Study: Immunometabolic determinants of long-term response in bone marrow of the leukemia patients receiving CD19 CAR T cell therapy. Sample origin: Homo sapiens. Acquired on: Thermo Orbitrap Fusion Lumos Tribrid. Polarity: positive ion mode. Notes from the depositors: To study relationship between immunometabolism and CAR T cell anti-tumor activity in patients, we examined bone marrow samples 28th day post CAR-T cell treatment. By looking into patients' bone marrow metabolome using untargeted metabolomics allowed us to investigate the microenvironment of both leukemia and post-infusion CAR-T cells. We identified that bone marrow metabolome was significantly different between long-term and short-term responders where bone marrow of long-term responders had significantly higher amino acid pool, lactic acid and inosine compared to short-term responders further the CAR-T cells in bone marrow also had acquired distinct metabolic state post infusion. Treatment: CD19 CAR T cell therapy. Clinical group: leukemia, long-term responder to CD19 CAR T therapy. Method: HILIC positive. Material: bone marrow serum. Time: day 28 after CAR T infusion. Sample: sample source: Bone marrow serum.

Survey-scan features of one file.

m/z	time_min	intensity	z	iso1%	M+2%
102.128	1.52	1.1e6	-	-	-
79.021	1.52	4.8e5	-	-	-
537.191	1.52	2.2e5	-	-	-
388.254	1.52	1.9e5	-	-	-
217.105	1.53	4.1e5	-	-	-
331.132	1.53	3.0e5	-	-	-
233.165	1.53	2.6e5	-	-	-
548.366	1.53	2.4e5	-	-	-
153.091	1.53	1.7e5	-	-	-
195.123	1.54	1.7e6	-	-	-
201.044	1.54	1.4e6	-	-	-
148.039	1.54	9.7e5	-	-	-
274.274	1.54	3.7e5	-	-	-
403.136	1.54	1.7e5	-	-	-
402.270	1.55	2.0e5	-	-	-
249.185	1.56	1.1e6	-	-	-
138.091	1.56	6.9e5	-	-	-
347.160	1.56	5.6e5	1	17	-
267.195	1.56	2.1e5	-	-	-
151.096	1.57	4.7e5	-	-	-
360.238	1.57	2.1e5	-	-	-
102.128	1.58	1.2e6	-	-	-
583.254	1.58	4.8e5	-	-	-
186.995	1.58	3.2e5	-	-	-
256.176	1.58	2.2e5	-	-	-
158.964	1.58	1.9e5	-	-	-
447.311	1.58	1.9e5	-	-	-
314.150	1.58	1.8e5	-	-	-
239.149	1.59	1.2e6	1	17	-
261.131	1.59	2.4e5	-	-	-
212.165	1.60	3.4e5	-	-	-
250.188	1.60	2.4e5	-	-	-
116.071	1.60	1.9e5	-	-	-
372.311	1.60	1.6e5	-	-	-
547.219	1.60	2.7e5	-	-	-
301.119	1.60	1.8e5	-	-	-
102.128	1.61	1.2e6	-	-	-
499.348	1.61	3.1e5	-	-	-
300.202	1.62	5.1e5	-	-	-
283.175	1.62	4.8e5	-	-	-
